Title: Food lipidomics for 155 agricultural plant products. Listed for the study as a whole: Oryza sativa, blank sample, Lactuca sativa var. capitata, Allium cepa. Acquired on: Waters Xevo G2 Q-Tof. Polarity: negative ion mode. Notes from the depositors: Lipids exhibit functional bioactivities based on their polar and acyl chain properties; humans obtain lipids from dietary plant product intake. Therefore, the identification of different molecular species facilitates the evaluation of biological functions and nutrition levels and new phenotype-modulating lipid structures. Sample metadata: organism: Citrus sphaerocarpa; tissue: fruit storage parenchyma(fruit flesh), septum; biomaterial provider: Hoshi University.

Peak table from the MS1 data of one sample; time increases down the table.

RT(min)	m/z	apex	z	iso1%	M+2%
9.16	669.4455	5.1e2	1	45	-
9.16	485.2745	2.5e2	-	-	-
9.16	182.8341	2.4e2	-	-	-
9.17	109.0416	5.6e2	-	-	-
9.17	133.0130	2.9e2	-	-	-
9.17	134.8962	2.7e2	-	-	-
9.17	159.8898	1.4e2	-	-	-
9.17	672.4542	3.1e2	-	-	-
9.18	101.9349	2.3e2	-	-	-
9.18	161.9169	1.0e2	-	-	-
9.18	299.2047	4.2e2	-	-	-
9.18	756.4460	1.9e2	-	-	-
9.18	297.9757	1.6e2	-	-	-
9.19	320.7170	4.3e2	-	-	-
9.19	187.9414	1.5e2	-	-	-
9.19	129.0204	1.3e2	-	-	-
9.19	137.0091	1.0e2	-	-	-
9.20	221.8423	1.8e2	-	-	-
9.20	693.4547	2.6e2	-	-	-
9.21	696.4643	3.5e2	-	-	-
9.21	142.8874	2.1e2	-	-	-
9.21	699.4982	1.5e2	-	-	-
9.21	322.7150	2.8e2	-	-	-
9.22	299.1974	4.8e2	-	-	-
9.22	157.0569	1.5e2	-	-	-
9.22	673.4801	2.0e2	-	-	-
9.23	672.4684	3.7e2	-	-	-
9.23	146.9656	3.4e2	-	-	-
9.23	109.0448	3.0e2	-	-	-
9.23	101.9317	2.4e2	-	-	-
9.24	344.1883	2.5e2	-	-	-
9.24	322.7196	2.7e2	-	-	-
9.25	299.2030	5.5e2	-	-	-
9.25	142.8832	2.8e2	-	-	-
9.25	697.4727	2.7e2	-	-	-
9.26	144.8790	3.8e2	-	-	-
9.26	670.4429	2.4e2	-	-	-
9.26	324.7143	2.4e2	-	-	-
9.26	673.4938	1.4e2	-	-	-
9.26	783.5728	1.1e2	-	-	-
9.27	195.8061	2.0e2	-	-	-
9.27	297.9793	3.6e2	-	-	-
9.27	115.9205	1.6e2	-	-	-
9.27	136.0491	1.5e2	-	-	-
9.28	669.4496	4.2e2	-	-	-
9.28	693.4410	2.6e2	-	-	-
9.28	320.7133	3.4e2	-	-	-
9.28	219.8437	2.6e2	-	-	-
9.28	159.9744	1.5e2	-	-	-
9.29	734.4524	1.0e2	-	-	-
9.29	197.8095	2.1e2	-	-	-
9.29	146.9617	1.9e2	-	-	-
9.29	110.0374	1.0e2	-	-	-
9.29	756.4457	3.0e2	-	-	-
9.30	146.0354	2.3e2	-	-	-
9.30	101.9353	2.1e2	-	-	-
9.31	142.8796	3.3e2	-	-	-
9.31	693.4517	2.2e2	-	-	-
9.31	699.4894	2.1e2	-	-	-
9.32	138.0158	1.6e2	-	-	-
9.32	167.8795	1.5e2	-	-	-
9.33	322.7147	3.4e2	-	-	-
9.33	221.8386	1.7e2	-	-	-
9.34	195.8140	2.0e2	-	-	-
9.34	121.0395	1.8e2	-	-	-
9.34	124.0535	2.2e2	-	-	-
9.34	123.0590	1.5e2	-	-	-
9.34	122.0354	1.1e2	-	-	-
9.34	219.8454	1.1e2	-	-	-
9.35	144.8811	3.8e2	-	-	-
9.35	669.4455	3.2e2	-	-	-
9.35	101.9370	2.9e2	-	-	-
9.35	162.8924	1.5e2	-	-	-
9.36	758.4545	1.6e2	-	-	-
9.36	171.0668	1.2e2	-	-	-
9.36	697.4752	3.6e2	-	-	-
9.36	133.0168	2.3e2	-	-	-
9.37	672.4577	2.6e2	-	-	-
9.37	137.0335	1.3e2	-	-	-
9.38	693.4550	2.0e2	-	-	-
9.38	120.0571	1.4e2	-	-	-
9.38	138.0218	2.4e2	-	-	-
9.39	148.0496	3.6e2	-	-	-
9.39	122.0310	1.6e2	-	-	-
9.39	428.6370	1.1e2	-	-	-
9.39	156.8947	3.6e2	-	-	-
9.39	121.0382	1.9e2	-	-	-
9.39	783.5862	1.1e2	-	-	-
9.40	696.4757	2.4e2	-	-	-
9.40	136.0524	2.2e2	-	-	-
9.40	142.8829	2.1e2	-	-	-
9.41	322.7119	3.1e2	-	-	-
9.41	107.0218	2.2e2	-	-	-
9.41	221.8450	2.3e2	-	-	-
9.41	162.8894	1.3e2	-	-	-
9.41	324.7100	2.4e2	-	-	-
9.41	219.8464	2.1e2	-	-	-
9.41	199.8098	1.9e2	-	-	-
9.41	756.4666	1.3e2	-	-	-
9.41	150.0650	1.3e2	-	-	-
9.41	134.0350	1.1e2	-	-	-
9.41	699.4845	1.1e2	-	-	-
9.42	102.9351	1.6e2	-	-	-
9.42	133.0187	1.4e2	-	-	-
9.42	156.9813	1.6e2	-	-	-
9.43	146.9662	5.2e2	-	-	-
9.43	320.7171	4.3e2	-	-	-
9.43	130.0391	2.7e2	-	-	-
9.43	121.0436	2.6e2	-	-	-
9.43	101.9351	2.1e2	-	-	-
9.43	197.8100	2.0e2	-	-	-
9.44	322.7169	5.2e2	-	-	-
9.44	159.9787	3.3e2	-	-	-
9.44	695.4522	4.8e2	-	-	-
9.44	672.4647	4.0e2	-	-	-
9.44	125.0377	1.0e2	-	-	-
9.45	697.4751	3.5e2	-	-	-
9.45	134.0378	1.1e2	-	-	-
9.46	148.0519	1.8e2	-	-	-
9.46	221.8460	1.6e2	-	-	-
9.46	219.8411	3.8e2	-	-	-
9.46	162.8959	1.8e2	-	-	-
9.46	187.9441	1.9e2	-	-	-
9.46	106.0396	1.7e2	-	-	-
9.47	138.0177	2.2e2	-	-	-
9.48	123.0575	2.2e2	-	-	-
9.48	133.0163	2.7e2	-	-	-
9.49	324.7153	2.2e2	-	-	-
9.49	146.8780	1.2e2	-	-	-
9.49	694.4477	1.6e2	-	-	-
9.50	318.7159	2.3e2	-	-	-
9.50	101.9315	2.0e2	-	-	-
9.51	322.7125	2.6e2	-	-	-
9.51	699.4971	2.1e2	-	-	-
9.51	197.8132	1.8e2	-	-	-
9.51	219.8513	2.9e2	-	-	-
9.51	195.8099	2.6e2	-	-	-
9.51	130.0453	1.4e2	-	-	-
9.51	159.9764	3.2e2	-	-	-
9.52	142.8819	5.8e2	-	-	-
9.52	696.4682	4.4e2	-	-	-
9.52	134.0380	2.1e2	-	-	-
9.52	158.8971	1.7e2	-	-	-
9.53	101.9345	1.6e2	-	-	-
9.53	136.0501	1.4e2	-	-	-
9.53	144.8812	4.2e2	-	-	-
9.53	133.0126	2.0e2	-	-	-
9.54	146.9654	2.4e2	-	-	-
9.54	157.9307	1.4e2	-	-	-
9.54	670.4421	3.5e2	-	-	-
9.54	669.4436	2.2e2	-	-	-
9.55	115.0046	1.8e2	-	-	-
9.56	133.0188	1.9e2	-	-	-
9.56	187.9405	2.3e2	-	-	-
9.56	734.4770	1.1e2	-	-	-
9.57	111.0091	5.1e2	-	-	-
9.57	109.0413	4.8e2	-	-	-
9.57	124.0523	4.4e2	-	-	-
9.57	134.8971	1.1e2	-	-	-
9.57	101.9384	1.3e2	-	-	-
9.57	286.7578	1.3e2	-	-	-
9.57	293.1843	1.0e2	-	-	-
9.57	116.9298	1.0e2	-	-	-
9.58	106.0412	1.6e2	-	-	-
9.59	672.4680	4.1e2	1	58	-
9.59	146.9654	2.4e2	-	-	-
9.59	697.4758	2.0e2	-	-	-
9.60	320.7123	3.8e2	-	-	-
9.60	134.0359	2.2e2	-	-	-
9.60	197.8088	1.8e2	-	-	-
9.60	195.8122	1.4e2	-	-	-
9.60	344.1821	1.3e2	-	-	-
9.61	133.0134	6.0e2	-	-	-
9.61	696.4666	3.1e2	-	-	-
9.61	144.8845	2.3e2	-	-	-
9.61	758.4526	2.1e2	-	-	-
9.61	123.0530	1.7e2	-	-	-
9.61	112.9976	1.7e2	-	-	-
9.61	221.8454	1.5e2	-	-	-
9.61	192.0258	1.3e2	-	-	-
9.62	322.7182	2.9e2	-	-	-
9.62	324.7169	2.7e2	-	-	-
9.62	134.8953	1.1e2	-	-	-
9.63	159.9762	1.7e2	-	-	-
9.63	318.7265	2.4e2	-	-	-
9.63	697.4901	2.9e2	-	-	-
9.63	221.8423	2.0e2	-	-	-
9.64	734.4615	1.6e2	-	-	-
9.64	430.6409	1.0e2	-	-	-
9.64	669.4476	2.7e2	-	-	-
9.64	134.0355	1.4e2	-	-	-
9.66	111.0119	5.9e2	-	-	-
9.66	109.0398	5.8e2	-	-	-
9.66	138.0183	2.0e2	-	-	-
9.67	123.0535	3.6e2	-	-	-
9.67	139.0058	2.1e2	-	-	-
9.67	121.0312	9.9e1	-	-	-
9.67	344.1788	3.8e2	-	-	-
9.67	300.2048	1.7e2	-	-	-
9.68	261.8945	3.7e2	-	-	-
9.68	101.9342	2.2e2	-	-	-
9.68	136.0522	2.1e2	-	-	-
9.68	182.8332	2.2e2	-	-	-
9.68	134.0361	1.6e2	-	-	-
9.69	320.7160	4.6e2	-	-	-
9.69	195.8114	2.8e2	-	-	-
9.69	148.0520	1.4e2	-	-	-
9.69	144.8811	3.4e2	-	-	-
9.69	300.1981	1.0e2	-	-	-
9.70	121.0360	1.3e2	-	-	-
9.70	197.8084	4.1e2	-	-	-
9.70	146.9670	3.0e2	-	-	-
9.70	101.9328	1.0e2	-	-	-
9.71	133.0174	2.1e2	-	-	-
9.72	115.0034	1.2e2	-	-	-
9.72	137.0284	3.0e2	-	-	-
9.72	123.0591	2.5e2	-	-	-
9.72	199.8022	1.5e2	-	-	-
9.73	142.8886	2.0e2	-	-	-
9.73	485.2827	1.8e2	-	-	-
9.73	261.8900	1.6e2	-	-	-
9.73	111.0100	3.3e2	-	-	-
9.73	734.4618	1.2e2	-	-	-
9.74	144.8833	4.3e2	-	-	-
9.74	199.8072	1.5e2	-	-	-
9.74	107.0282	1.1e2	-	-	-
9.74	293.1797	1.0e2	-	-	-
9.75	261.8993	2.7e2	-	-	-
9.75	115.0034	1.2e2	-	-	-
9.76	299.2037	5.8e2	-	-	-
9.76	672.4618	3.8e2	-	-	-
9.76	187.9448	2.3e2	-	-	-
9.76	693.4477	1.4e2	-	-	-
9.76	699.4998	2.4e2	-	-	-
9.76	130.0418	1.9e2	-	-	-
9.76	231.9355	1.1e2	-	-	-
9.76	146.9658	3.9e2	-	-	-
9.76	320.7217	3.7e2	-	-	-
9.76	133.0120	3.2e2	-	-	-
9.77	261.8935	1.8e2	-	-	-
9.77	124.0526	1.7e2	-	-	-
9.78	697.4852	3.6e2	-	-	-
9.78	167.1193	1.6e2	-	-	-
9.78	106.0419	1.5e2	-	-	-
9.78	160.8952	1.8e2	-	-	-
9.79	670.4519	3.1e2	-	-	-
9.79	101.9367	1.8e2	-	-	-
9.79	148.0552	1.0e2	-	-	-
9.80	231.9335	3.1e2	-	-	-
9.81	182.8407	2.0e2	-	-	-
9.81	111.0103	5.5e2	-	-	-
9.81	133.0184	1.6e2	-	-	-
9.81	122.0387	1.3e2	-	-	-
9.82	142.8824	3.1e2	-	-	-
9.82	674.4865	1.2e2	-	-	-
9.82	279.9122	2.0e2	-	-	-
9.83	197.8128	1.3e2	-	-	-
9.83	670.4629	1.3e2	-	-	-
9.83	173.0096	1.2e2	-	-	-
9.83	111.0069	5.3e2	-	-	-
9.83	221.8462	2.1e2	-	-	-
9.83	148.0526	1.6e2	-	-	-
9.84	669.4516	2.6e2	-	-	-
9.84	187.9408	1.6e2	-	-	-
9.84	144.8818	4.3e2	-	-	-
9.84	758.4550	1.5e2	-	-	-
9.84	106.0435	1.5e2	-	-	-
9.85	672.4791	2.7e2	-	-	-
9.85	377.2729	1.9e2	-	-	-
9.86	111.0130	5.5e2	-	-	-
9.86	299.2066	3.8e2	-	-	-
9.86	318.7204	2.1e2	-	-	-
9.86	142.8791	2.8e2	-	-	-
9.86	123.0569	2.5e2	-	-	-
9.86	107.0265	1.7e2	-	-	-
9.86	133.0135	3.3e2	-	-	-
9.86	167.8794	1.4e2	-	-	-
9.87	693.4623	1.9e2	-	-	-
9.87	199.8031	1.2e2	-	-	-
9.88	142.8827	2.6e2	-	-	-
9.88	300.2107	2.0e2	-	-	-
9.88	157.9288	2.0e2	-	-	-
9.88	101.9366	1.6e2	-	-	-
9.88	115.0023	2.0e2	-	-	-
9.88	698.4925	1.6e2	-	-	-
9.89	219.8468	2.6e2	-	-	-
9.89	180.8626	2.6e2	-	-	-
9.89	758.4656	2.4e2	-	-	-
9.89	146.8749	1.2e2	-	-	-
9.89	138.0219	1.1e2	-	-	-
9.90	121.0389	1.8e2	-	-	-
9.90	101.9341	1.6e2	-	-	-
9.90	322.7158	3.9e2	-	-	-
9.91	134.0332	3.5e2	-	-	-
9.91	197.8079	1.5e2	-	-	-
9.91	130.0410	1.2e2	-	-	-
9.91	146.9685	3.4e2	-	-	-
9.91	187.9397	2.6e2	-	-	-
9.91	137.0286	2.0e2	-	-	-
9.91	221.8397	1.9e2	-	-	-
9.92	102.9375	1.8e2	-	-	-
9.92	757.4391	1.7e2	-	-	-
9.92	670.4620	1.2e2	-	-	-
9.93	320.7195	4.4e2	-	-	-
9.93	133.0150	2.2e2	-	-	-
9.93	115.9180	1.7e2	-	-	-
9.95	144.0561	1.2e2	-	-	-
9.95	112.9859	1.3e2	-	-	-
9.95	139.0097	1.6e2	-	-	-
9.96	148.0514	2.3e2	-	-	-
9.97	696.4747	2.6e2	-	-	-
9.97	182.8368	2.3e2	-	-	-
9.97	133.0154	1.3e2	-	-	-
9.97	101.9308	1.0e2	-	-	-
9.98	142.8826	2.9e2	-	-	-
9.98	119.0237	1.4e2	-	-	-
9.98	111.0057	5.1e2	-	-	-
9.98	669.4602	2.5e2	-	-	-
9.99	146.9675	4.7e2	-	-	-
10.00	134.0406	1.2e2	-	-	-
10.00	221.8442	1.5e2	-	-	-
10.01	320.7163	5.0e2	-	-	-
10.01	144.8801	4.8e2	-	-	-
10.01	136.0493	1.7e2	-	-	-
10.02	169.8785	1.2e2	-	-	-
10.02	324.7154	4.8e2	-	-	-
10.02	157.9298	2.0e2	-	-	-
10.02	101.9306	1.6e2	-	-	-
10.02	696.4707	2.3e2	-	-	-
10.02	187.9423	1.7e2	-	-	-
10.02	699.5018	1.3e2	-	-	-
10.03	134.8899	3.3e2	-	-	-
10.03	142.8843	2.0e2	-	-	-
10.03	162.8953	1.4e2	-	-	-
10.04	146.8787	1.2e2	-	-	-
10.04	136.8918	1.2e2	-	-	-
10.04	319.2295	1.8e2	-	-	-
10.04	673.4705	1.7e2	-	-	-
10.05	107.0234	1.5e2	-	-	-
10.05	672.4766	3.4e2	-	-	-
10.06	697.4762	5.8e2	-	-	-
10.06	123.0589	1.0e2	-	-	-
10.07	111.0082	4.6e2	-	-	-
10.07	297.9860	2.0e2	-	-	-
10.07	122.0329	2.8e2	-	-	-
10.08	101.9321	5.2e2	-	-	-
10.09	142.8799	4.0e2	-	-	-
10.09	182.8352	1.4e2	-	-	-
10.10	134.8935	1.9e2	-	-	-
10.10	121.0373	1.2e2	-	-	-
10.10	146.8744	1.0e2	-	-	-
10.10	144.8822	3.0e2	-	-	-
10.11	322.7134	4.8e2	-	-	-
10.11	318.7123	1.6e2	-	-	-
10.12	139.0059	1.3e2	-	-	-
10.12	696.4592	2.5e2	-	-	-
10.12	669.4606	3.2e2	-	-	-
10.13	299.1982	4.5e2	-	-	-
10.14	221.8379	2.2e2	-	-	-
10.14	319.2274	1.4e2	-	-	-
10.14	320.7230	3.3e2	-	-	-
10.14	197.8050	2.7e2	-	-	-
10.15	124.0519	3.1e2	-	-	-
10.15	123.0523	1.7e2	-	-	-
10.15	219.8454	2.5e2	-	-	-
10.15	734.4547	1.1e2	-	-	-
10.15	144.8815	3.8e2	-	-	-
10.16	299.2021	4.3e2	-	-	-
10.16	320.7138	3.4e2	-	-	-
10.16	697.4829	2.4e2	-	-	-
10.17	146.9617	3.3e2	-	-	-
10.17	111.0106	2.5e2	-	-	-
10.17	187.9477	2.1e2	-	-	-
10.17	173.0096	1.5e2	-	-	-
10.17	101.9321	2.2e2	-	-	-
10.17	729.4208	1.2e2	-	-	-
10.18	111.0073	4.4e2	-	-	-
10.18	107.0278	1.6e2	-	-	-
10.18	485.2845	2.0e2	-	-	-
10.18	300.2033	2.0e2	-	-	-
10.19	673.4875	2.2e2	-	-	-
10.19	139.0511	1.4e2	-	-	-
10.20	187.9410	3.7e2	-	-	-
10.20	134.0376	1.7e2	-	-	-
10.20	322.7155	5.9e2	-	-	-
10.20	124.0490	2.7e2	-	-	-
10.20	116.9275	1.4e2	-	-	-
10.20	324.7137	2.7e2	-	-	-
10.21	133.0157	2.2e2	-	-	-
10.21	130.0424	1.0e2	-	-	-
10.22	699.5049	2.1e2	-	-	-
10.22	142.8831	3.1e2	-	-	-
10.23	136.0534	1.5e2	-	-	-
10.24	162.8949	9.9e1	-	-	-
10.24	133.0136	3.7e2	-	-	-
10.24	182.8353	1.5e2	-	-	-
10.25	111.0102	3.7e2	-	-	-
10.25	286.7539	1.5e2	-	-	-
10.25	115.0050	1.6e2	-	-	-
10.26	106.0431	2.5e2	-	-	-
